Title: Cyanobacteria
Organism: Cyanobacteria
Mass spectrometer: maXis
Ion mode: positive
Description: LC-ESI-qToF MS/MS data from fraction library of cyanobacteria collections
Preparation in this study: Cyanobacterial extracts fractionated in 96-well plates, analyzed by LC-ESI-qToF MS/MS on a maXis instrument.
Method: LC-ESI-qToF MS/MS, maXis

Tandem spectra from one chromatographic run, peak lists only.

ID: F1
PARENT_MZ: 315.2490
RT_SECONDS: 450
M/Z,int
313.2105,100
287.1457,23
212.9494,24
200.0763,28
185.8913,24
131.0878,28
125.1306,25
107.0848,24
97.1032,42

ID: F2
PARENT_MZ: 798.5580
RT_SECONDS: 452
M/Z,int
796.4128,28
741.4618,34
727.4578,26
712.5812,25
695.4648,48
685.4207,63
681.8438,24
674.8468,26
674.3721,43
662.0615,31
658.3735,38
628.4286,28
617.3285,26
582.1076,30
535.3118,46
503.2936,31
493.2502,25
433.8749,25
422.2245,43
405.2213,40
404.2172,100
393.2006,26
374.3116,44
347.1811,28
329.1921,38
302.2196,25
158.9627,34
135.0820,37

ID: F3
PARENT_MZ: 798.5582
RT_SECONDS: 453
M/Z,int
796.3707,38
731.3857,36
731.3320,37
700.4148,47
695.4712,78
687.3988,38
685.4228,35
675.3710,64
674.3666,100
658.3729,75
617.3505,43
555.3474,56
525.8307,38
504.2638,55
500.2262,42
477.3106,34
450.2416,38
445.7095,36
424.8646,43
422.2318,48
417.2680,64
405.2099,34
405.1274,47
404.2188,58
393.7726,40
375.1577,39
226.9528,60
158.9812,41

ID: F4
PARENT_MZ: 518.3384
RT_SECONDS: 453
M/Z,int
516.1422,57
515.3241,50
515.2610,72
486.6687,53
475.1349,68
456.0111,69
450.3049,63
436.2819,100
407.1446,60
406.9359,59
392.8964,57
357.1401,56
310.1479,63
300.9613,54
299.2135,54
268.8522,53
202.1361,65
201.9607,65
176.1091,72
161.0973,81
131.0876,69
96.0423,66

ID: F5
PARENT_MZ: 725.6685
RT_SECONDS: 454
M/Z,int
697.0482,7
682.2172,7
678.2623,8
661.8610,7
627.8444,9
590.0802,7
566.2238,8
558.0002,7
553.3374,8
455.1234,8
453.1980,11
441.3133,8
423.3482,9
376.3172,14
375.2996,39
375.2481,7
374.9341,7
374.3029,100
337.2414,8
319.0424,7
279.1290,11
263.0336,8
252.2094,11
247.9297,7
239.1752,9
226.9543,9
190.0681,9

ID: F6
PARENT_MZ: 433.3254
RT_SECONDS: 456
M/Z,int
431.7921,46
431.3238,100
431.1514,35
416.1484,33
371.2991,33
368.9244,33
362.8758,36
358.0021,36
357.1403,33
352.2494,40
337.1064,33
332.8777,30
322.9359,30
318.9323,31
311.2986,35
311.2635,32
294.9331,30
291.1994,30
243.7799,29
227.9628,30
227.1973,29
226.9527,67
189.0490,30
179.1113,30
173.0957,36
167.0311,31
111.0436,39
107.9679,32

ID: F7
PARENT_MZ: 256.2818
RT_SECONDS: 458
M/Z,int
235.0479,74
218.1938,78
190.9693,69
177.9123,64
177.0057,95
161.1379,100
140.1431,69
125.0949,71
124.9881,62
121.0650,67
116.1038,74
113.0913,66
112.0736,100
111.1171,86
59.8974,66

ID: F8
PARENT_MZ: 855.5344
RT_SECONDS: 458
M/Z,int
853.5670,46
847.7681,38
822.5623,43
655.2382,43
562.2490,44
560.8861,40
543.3750,40
467.3065,42
459.8997,44
453.2069,48
440.2818,44
440.2306,76
439.2251,100
430.9337,55
414.2266,39
342.2155,44
339.1228,37
313.0287,43
295.1623,50
288.9152,38
275.1605,52
265.9661,39
242.9232,98
226.9515,48
177.1089,43
143.0629,39
130.0408,48
115.0745,38

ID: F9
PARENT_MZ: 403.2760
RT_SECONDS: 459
M/Z,int
401.2642,75
367.3137,100
361.2746,75
356.1976,71
325.2507,59
317.1974,80
283.2541,81
277.1085,78
265.9566,76

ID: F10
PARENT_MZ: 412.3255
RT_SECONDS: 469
M/Z,int
410.7546,5
410.2224,5
409.2693,5
397.2118,4
395.3183,4
379.7276,4
378.3254,7
377.3581,5
377.3198,37
376.4618,5
376.3191,100
371.1643,4
366.2841,4
354.2841,4
352.2805,9
349.2492,4
341.2514,5
329.1630,4
308.1886,5
306.2318,4
283.2570,5
270.2834,5
226.9394,5
204.1443,6
196.9163,4
175.1071,5
174.1866,4
129.0677,4

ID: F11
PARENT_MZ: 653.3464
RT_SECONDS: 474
M/Z,int
651.2384,25
636.2902,25
635.2841,68
619.2972,24
591.2651,25
590.2425,43
589.2468,41
562.2536,57
561.2510,100
552.2800,25
545.2537,36
544.2467,24
543.2330,46
529.2160,29
501.5534,23
501.2223,43
484.2309,24
476.2157,23
475.2159,84
474.2017,29
470.1942,23
461.2359,23
447.2612,29
421.2095,28
353.2683,37
325.2707,34
323.1467,26
314.8689,24

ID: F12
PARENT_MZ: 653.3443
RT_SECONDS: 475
M/Z,int
650.8692,21
650.4609,28
636.2863,49
635.2854,52
621.4088,20
617.2710,32
589.2463,34
581.2671,25
579.0909,21
571.2336,24
563.2548,42
562.2578,56
561.2506,100
545.2546,25
543.2307,33
524.2712,30
519.2303,23
487.2169,32
483.2112,23
475.2225,26
469.2971,21
358.9174,22
354.3177,20
353.2638,39
279.2055,21
277.2187,24
226.9519,21
158.9676,19

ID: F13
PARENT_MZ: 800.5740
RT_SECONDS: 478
M/Z,int
766.8796,45
751.2814,47
732.8020,55
728.9070,52
697.5074,45
677.8116,55
674.3727,64
617.1796,47
505.1699,48
490.8792,50
435.1687,51
430.9180,56
422.2295,65
407.1929,55
405.2165,100
404.2125,72
401.2794,45
379.9214,51
374.1562,58
365.1917,45
362.9332,48
361.1415,44
354.2016,58
327.9185,48
301.1789,44
278.1259,47
242.9199,47
215.1180,45

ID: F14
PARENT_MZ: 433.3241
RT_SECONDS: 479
M/Z,int
431.2753,35
431.2377,17
431.2011,26
430.3950,29
417.3388,17
415.2964,18
415.2437,19
403.1274,19
402.8079,23
401.3315,22
385.2308,22
365.9719,18
365.2642,19
344.9265,25
344.1581,29
311.2934,19
307.1310,17
288.9151,18
288.0431,21
262.1277,18
252.8769,22
226.9535,100
219.0912,19
191.9688,22
177.1168,26
166.0886,27
158.9702,21
78.1057,20

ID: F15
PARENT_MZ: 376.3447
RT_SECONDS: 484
M/Z,int
374.3188,100
373.2646,92
368.1954,83
353.1695,58
351.8468,73
347.2075,82
342.8310,65
337.1765,68
336.1650,65
335.1613,63
333.2792,70
316.2271,65
315.8380,62
285.1026,60
256.0677,78
228.1586,85
222.1093,65
215.1535,60
200.9331,92
121.1011,62
107.9681,62

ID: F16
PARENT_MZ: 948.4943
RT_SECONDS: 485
M/Z,int
945.7638,50
934.3967,44
930.4156,100
904.4086,50
898.3860,46
883.1813,44
883.0157,43
849.3353,99
848.4421,44
820.2484,50
816.3887,48
790.3085,38
788.3628,40
781.3605,39
747.3395,41
627.2880,43
543.8679,54
533.2233,47
523.3756,38
505.2698,42
499.9207,40
371.1877,41
367.2378,38
332.9585,47
318.0169,38
273.0755,38
226.9503,56
179.1837,51

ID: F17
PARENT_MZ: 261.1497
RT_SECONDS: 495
M/Z,int
259.2806,100
259.2173,38
259.1402,33
259.0776,29
243.1719,30
225.1567,37
221.1081,39
219.0959,44
194.9387,32
187.0655,48
181.1175,42
149.0513,35
129.9512,29
127.0076,30

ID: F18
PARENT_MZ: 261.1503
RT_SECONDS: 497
M/Z,int
259.2838,38
259.1187,83
259.0790,84
259.0378,35
239.9767,44
219.1013,100
211.1037,60
177.0933,54
175.1074,40
163.0129,55

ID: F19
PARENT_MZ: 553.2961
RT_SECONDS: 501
M/Z,int
551.6337,26
551.3535,100
549.3807,28
541.2900,30
516.3286,33
487.1088,26
469.9233,28
430.9041,29
424.2545,25
418.8937,31
405.1682,26
395.2278,37
373.0261,28
371.7818,27
357.1972,26
354.0225,27
327.2095,25
321.2042,24
318.2011,35
305.1745,27
278.8969,28
270.9877,28
225.0789,38
192.0931,26
191.1042,24
177.1064,24
161.1153,28
140.9926,29

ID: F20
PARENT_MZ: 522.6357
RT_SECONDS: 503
M/Z,int
520.5784,69
505.3672,60
504.3094,52
481.8041,66
461.2792,60
455.1791,67
442.1378,71
437.9841,62
415.2642,100
371.1640,69
362.3038,91
296.1957,78
270.3160,76

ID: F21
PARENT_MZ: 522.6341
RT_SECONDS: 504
M/Z,int
520.3649,54
520.2968,51
507.5078,68
485.2522,56
483.3516,53
473.1508,58
465.2839,51
441.8866,44
402.8558,49
400.2797,61
398.2280,58
391.3205,56
330.1965,59
270.3181,100
226.9545,46
225.0518,58
194.9387,55
133.0866,58

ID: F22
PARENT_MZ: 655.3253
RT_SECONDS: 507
M/Z,int
653.4708,10
653.3849,17
653.3015,12
611.8979,9
585.2964,9
582.7667,10
581.2412,10
568.2661,9
563.3359,11
551.2773,10
522.2972,9
520.2844,10
505.2238,12
496.1990,9
453.2036,9
450.8554,9
345.2156,10
340.2906,20
339.2863,100
309.0739,9
278.9005,11
275.8944,9
270.9847,9
237.8913,14
227.9634,9
176.8049,9
164.1838,10
129.9875,9

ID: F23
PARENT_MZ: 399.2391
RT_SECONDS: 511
M/Z,int
397.2721,24
397.2364,32
396.1939,28
383.3472,29
382.4010,26
357.1711,32
355.2483,37
340.3043,24
340.2786,28
339.2832,100
336.2745,25
309.8508,22
309.2871,32
307.8608,27
299.2281,25
298.2237,29
283.2643,25
271.1516,23
260.0797,23
183.1046,30
151.1308,24
151.0990,25
135.1147,25
132.0603,28
123.0160,29
118.0632,22
117.0577,38
47.0164,25

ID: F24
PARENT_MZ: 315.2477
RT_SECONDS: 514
M/Z,int
313.2827,35
313.2142,100
313.1418,46
291.7537,32
288.9123,32
269.1924,43
266.9019,38
265.2562,34
259.1499,39
255.1514,44
252.8935,44
251.2660,41
248.9057,41
245.0657,33
240.1278,32
233.1453,41
225.1536,48
184.8808,32
171.1172,42

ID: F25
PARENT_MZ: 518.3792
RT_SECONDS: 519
M/Z,int
518.3798,54
516.3649,49
516.2299,47
515.8682,66
515.3857,100
515.3318,55
507.8543,62
507.3790,61
501.5239,58
500.3926,50
494.6533,69
491.3526,70
490.0654,49
481.3510,57
452.7929,47
441.3037,57
423.8616,53
379.9033,53
362.9261,55
326.9724,51
277.0956,51
228.9561,57
226.9580,55
203.1055,76
181.9380,59
135.0062,55

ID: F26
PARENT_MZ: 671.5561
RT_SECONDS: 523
M/Z,int
669.4135,32
668.3922,36
649.2028,43
642.4665,35
623.1489,47
537.2800,73
528.9224,34
520.2851,40
469.2733,38
457.2719,34
419.1881,45
417.2661,36
411.3009,39
401.3005,100
379.2918,39
369.1896,38
355.8530,39
355.2376,37
305.1718,47
303.1623,36
297.1462,35
283.0739,38
271.0804,38
226.9499,48
218.1798,90
177.1069,38
145.1297,51

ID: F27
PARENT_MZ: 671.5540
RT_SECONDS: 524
M/Z,int
668.3891,40
655.6376,42
650.4910,49
642.5318,41
588.4401,42
539.2791,60
538.2921,42
537.2804,40
522.2430,49
497.2462,48
473.4207,40
457.2206,63
431.1529,45
417.2629,48
403.2966,40
401.3010,100
362.3010,59
325.2010,53
307.1843,40
290.2503,48
289.2409,51
226.9642,42
212.1085,44
189.1619,45
183.0430,39
175.1498,56
158.9707,56
145.1200,51

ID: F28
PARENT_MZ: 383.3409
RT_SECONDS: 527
M/Z,int
381.3285,100
381.2582,36
381.2187,89
381.1769,58
380.3108,33
380.2683,46
363.2677,61
353.2749,67
333.3512,41
331.3341,48
331.2291,81
327.2067,85
324.7133,41
324.3297,56
315.1705,46
299.1735,61
291.2718,56
269.8692,49
265.1141,61
262.8411,67
259.1120,46
245.1374,59
238.2539,44
234.1221,63
201.1620,53
169.1966,45
152.0868,42
121.8888,41

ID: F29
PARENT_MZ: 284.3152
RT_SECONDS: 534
M/Z,int
282.1402,64
265.2498,69
262.1830,100
257.1389,62
243.0571,58
238.8745,55
233.8357,84
224.0890,62
217.0903,72
209.1826,70
200.2145,70
194.1397,70
189.1644,55
187.0356,80
182.0185,66
177.1596,70
164.8960,75
163.1477,67
159.1622,91
144.1363,73
129.9921,66
116.1124,89
102.0906,56

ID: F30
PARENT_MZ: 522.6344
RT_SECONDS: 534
M/Z,int
520.5840,49
519.4313,46
519.3134,50
505.5919,48
457.8459,48
455.2733,79
443.2943,61
442.4441,45
439.1663,42
421.3007,69
416.3890,56
390.0194,45
330.8412,51
325.1577,61
320.8658,45
314.8698,68
303.1064,68
288.9225,45
270.3166,100
247.9085,88
243.0446,60
208.2051,45
184.8940,37
177.0828,49
175.1470,64

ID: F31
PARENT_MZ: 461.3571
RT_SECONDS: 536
M/Z,int
459.3340,100
458.3488,51
450.8262,57
445.3932,60
423.3171,82
422.3513,63
421.3214,61
419.2774,51
409.3536,53
397.1695,50
396.8245,58
395.3156,53
393.2155,60
389.2773,65
382.2926,49
357.2731,50
333.1185,63
330.0854,57
310.1736,58
291.2309,50
272.2410,63
235.1370,75
220.9337,51
207.1270,74
206.0801,53
188.1068,82
158.9631,58
129.9808,54

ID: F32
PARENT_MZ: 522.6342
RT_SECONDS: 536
M/Z,int
519.8218,75
519.4408,76
492.3414,71
483.4361,84
370.8890,80
320.8589,75
318.8907,78
270.3167,71
269.0719,67
257.1200,89
251.0172,76
235.2011,75
234.0337,98
229.2363,75
204.1336,69
184.8905,100
95.0797,73

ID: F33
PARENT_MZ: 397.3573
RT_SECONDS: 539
M/Z,int
395.4258,45
395.3315,45
395.2873,43
395.2150,60
381.3898,43
357.1823,58
354.2847,56
340.0693,43
339.2075,65
337.1179,45
333.1761,47
327.9371,100
293.1864,60
283.2709,55
263.1245,43
262.9216,49
253.2857,54
243.9419,54
241.1927,49
195.2103,79
177.1197,53
155.1770,51
153.1583,46
137.1324,69
121.0992,47
113.1296,47
111.1193,51
97.9692,48

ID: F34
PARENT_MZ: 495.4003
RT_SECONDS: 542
M/Z,int
493.5519,46
493.4026,30
493.2552,48
492.7427,59
492.5329,100
463.7878,64
458.9449,56
458.2289,49
455.8508,71
450.2722,51
440.1655,53
438.3138,53
415.2444,48
410.1588,51
403.2041,56
362.9132,56
353.2742,51
349.1681,54
327.1953,45
265.2432,44
253.1052,53
226.9536,56
220.9246,48
208.8717,55
140.0679,50

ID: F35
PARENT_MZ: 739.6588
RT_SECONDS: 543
M/Z,int
638.1950,6
629.2130,5
565.3542,5
553.2639,5
492.8134,6
469.2896,8
463.9335,6
454.8444,9
451.2313,5
448.8208,8
438.2388,6
385.2258,5
383.3024,18
382.3032,32
381.9264,6
381.2976,100
378.7905,5
378.2137,7
339.1562,7
337.3190,6
329.2359,5
321.8538,5
309.9980,6
291.1728,6
288.9156,5
236.1356,7
226.9453,6
128.9527,5

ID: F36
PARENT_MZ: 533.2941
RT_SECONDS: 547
M/Z,int
531.5228,82
531.2863,51
507.2673,51
506.2609,100
497.3127,69
491.3088,63
489.2291,50
488.3623,52
485.1924,49
475.2800,48
475.1889,49
474.2480,82
462.2752,71
461.2661,67
461.2276,54
455.2738,48
446.2497,48
432.1866,48
419.2164,48
417.9095,74
354.2142,62
312.0410,49
306.9995,49
273.1974,70
222.8636,62
200.1021,48
167.1037,56
158.9664,50

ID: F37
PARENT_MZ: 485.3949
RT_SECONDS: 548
M/Z,int
483.5415,78
483.3331,49
483.2992,78
483.2562,97
482.7975,42
482.5291,100
474.8071,49
474.7768,53
464.4572,43
462.2810,56
449.2304,49
447.3218,42
446.1483,42
445.6860,53
443.2779,51
438.2685,44
437.2657,52
419.2408,72
419.1470,47
335.1373,43
314.7324,43
290.2469,42
283.9416,53
272.1655,52
226.9491,47
185.0813,47
144.0719,55
103.9311,52

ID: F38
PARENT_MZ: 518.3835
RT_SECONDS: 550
M/Z,int
516.3873,37
515.5518,63
496.2965,83
458.9409,43
451.8828,59
380.1472,67
350.2959,44
347.1447,100
313.0046,49
276.0762,58
273.0196,48
271.0699,65
270.3171,58
269.1599,54
253.0579,62
252.8728,40
247.8552,43
222.0649,62
221.0667,46
190.0522,54
162.0540,77
147.0658,44

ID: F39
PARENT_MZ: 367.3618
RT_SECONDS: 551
M/Z,int
365.3203,100
301.2213,15
285.1331,17
255.2152,20
227.1799,17
220.0973,19
215.1770,20
214.1682,18
205.1954,15
179.1784,20
179.1065,18
176.0833,20
174.1372,15
161.1307,15
160.9665,19
159.1163,39
157.0996,54
147.1138,18
146.1021,20
145.0999,41
143.0813,15
142.0723,16
140.9006,26
139.1510,17
134.1036,35
133.1003,21
123.1155,19
97.1006,19

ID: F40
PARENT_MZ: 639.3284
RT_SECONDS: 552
M/Z,int
581.2676,31
580.2652,34
579.2597,50
569.3057,40
561.2460,31
553.2752,100
552.2748,77
551.2557,40
537.2559,66
536.2706,89
535.2698,50
523.2347,44
509.2787,56
508.2826,55
507.2776,45
504.2513,30
503.4332,31
503.2458,37
466.2278,58
465.2283,31
452.2401,30
451.2068,69
450.2389,31
431.9239,31
423.2515,34
421.2453,30
407.2243,42
395.3116,31

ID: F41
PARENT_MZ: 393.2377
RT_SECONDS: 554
M/Z,int
391.2798,89
391.2484,37
391.1928,37
391.1127,43
375.3245,44
358.2401,58
350.2214,62
349.1497,75
336.1944,42
333.2784,50
327.9374,43
319.0895,51
306.8946,45
278.1731,48
268.2986,49
254.9831,61
249.1853,52
248.1216,46
220.1326,45
204.1021,51
172.1183,57
149.0256,100
123.1132,58
115.0789,51
107.9702,52

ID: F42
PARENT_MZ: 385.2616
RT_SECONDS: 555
M/Z,int
383.3126,47
383.2679,64
383.2050,47
383.1722,51
382.4363,59
371.2192,42
367.3294,55
366.3079,51
365.3107,53
341.1862,51
324.3723,54
324.3186,58
324.2469,59
279.1233,51
256.2271,49
252.8775,76
241.1065,70
215.9133,59
179.1464,58
177.1173,100
175.1444,55
159.1161,53
153.8266,73
145.1007,53
141.0140,69

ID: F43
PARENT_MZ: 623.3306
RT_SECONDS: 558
M/Z,int
621.4623,12
621.4197,10
620.4129,11
620.3323,10
606.2806,36
605.2795,39
591.2507,16
575.2476,10
574.2521,25
573.2437,48
565.2823,18
564.2751,16
547.2625,13
546.2543,44
545.2548,100
536.2661,16
535.2668,17
516.2422,12
514.2469,12
513.2303,17
507.2373,10
504.2473,10
503.2487,14
486.2031,18
485.2332,24
475.2163,13
459.2124,17
421.2438,11

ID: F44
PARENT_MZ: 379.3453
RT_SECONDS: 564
M/Z,int
377.2996,51
377.2522,28
377.1800,100
377.1412,29
341.2784,43
338.7026,34
311.0119,41
305.2030,38
283.1275,38
267.2114,49
246.8352,33
241.0202,33
231.0447,43
226.9492,32
211.1446,36
155.1178,46
141.0922,33
133.1031,48
111.1153,39
82.0628,45

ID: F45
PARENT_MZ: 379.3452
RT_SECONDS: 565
M/Z,int
358.8813,45
339.2192,61
306.1599,39
305.1683,55
211.1301,47
174.9393,62
158.9633,100

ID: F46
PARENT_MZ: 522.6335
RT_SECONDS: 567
M/Z,int
520.3238,66
519.3187,66
518.4026,61
483.1954,63
480.8012,89
471.8716,69
465.4655,61
455.2779,63
441.2689,67
405.8542,74
389.8550,67
388.8535,100
385.1889,59
382.3275,74
369.6521,77
355.1698,70
349.1388,61
328.0205,59
320.8625,86
316.9746,63
315.8419,70
301.2179,66
291.8866,64
280.1883,66
271.0799,67
261.1306,69
184.8945,66
111.1153,59

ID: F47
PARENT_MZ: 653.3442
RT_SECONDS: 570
M/Z,int
635.2905,28
609.2997,18
580.2610,31
579.2626,49
562.2482,37
553.2748,34
552.2728,100
551.2664,23
547.2382,21
538.2476,19
536.2779,41
535.2709,82
524.2415,20
507.2701,65
505.2093,22
504.2562,19
503.2440,76
493.2083,23
492.2112,18
476.2255,20
466.2401,18
465.2246,52
452.2180,35
451.2095,32
422.2475,21
421.2326,32
407.2207,25
362.9262,17

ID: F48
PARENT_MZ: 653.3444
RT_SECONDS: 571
M/Z,int
636.2850,17
635.2843,37
609.3088,16
580.2673,37
579.2603,45
561.2508,32
554.2779,13
553.2757,58
552.2716,100
551.2635,30
538.2519,20
537.2537,28
536.2759,29
535.2683,73
533.2599,14
509.2807,15
508.2789,45
507.2751,38
504.2519,22
503.2398,51
492.2154,13
466.2331,50
465.2291,49
452.2191,22
451.2127,23
450.2668,14
422.2434,45
421.2371,44

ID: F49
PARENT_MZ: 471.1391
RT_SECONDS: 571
M/Z,int
469.3779,30
469.2858,18
460.0631,16
455.2100,11
439.4691,12
433.2007,10
429.1387,11
419.9011,10
419.2611,14
405.1169,11
402.9050,10
395.3671,10
354.6974,13
331.1854,10
301.1454,13
286.0343,23
280.2483,10
270.0272,12
268.0195,12
267.1527,12
266.9576,11
265.8792,10
241.1437,11
185.8890,11
173.1218,26
173.0806,12
172.1155,100
116.0520,42

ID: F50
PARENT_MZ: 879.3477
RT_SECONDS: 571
M/Z,int
675.8105,2
522.6251,2
476.0981,2
475.0993,12
474.9329,2
474.1049,12
473.1028,61
472.1066,33
471.2542,4
471.1051,100
470.1960,2
467.5373,2
447.9196,3
442.1096,2
396.1604,2
394.2678,2
391.8454,2
388.8612,3
288.9346,2
288.0290,4
286.0329,6
282.9834,2
268.0220,5
183.1388,3
172.1446,2
172.1152,12
128.1444,3
116.0502,6

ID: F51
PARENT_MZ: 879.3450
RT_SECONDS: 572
M/Z,int
877.5308,2
875.6889,2
875.5547,2
854.5867,1
806.7463,1
744.8564,3
563.5397,2
523.6052,3
517.8231,2
488.8727,1
476.1019,2
475.1023,10
474.1042,12
473.1035,70
472.1082,21
471.1075,100
466.8148,1
432.1908,1
431.8557,2
431.1606,3
296.0220,2
287.0520,2
286.0377,4
270.0228,3
268.0233,4
226.9585,4
200.9530,2
172.1153,13
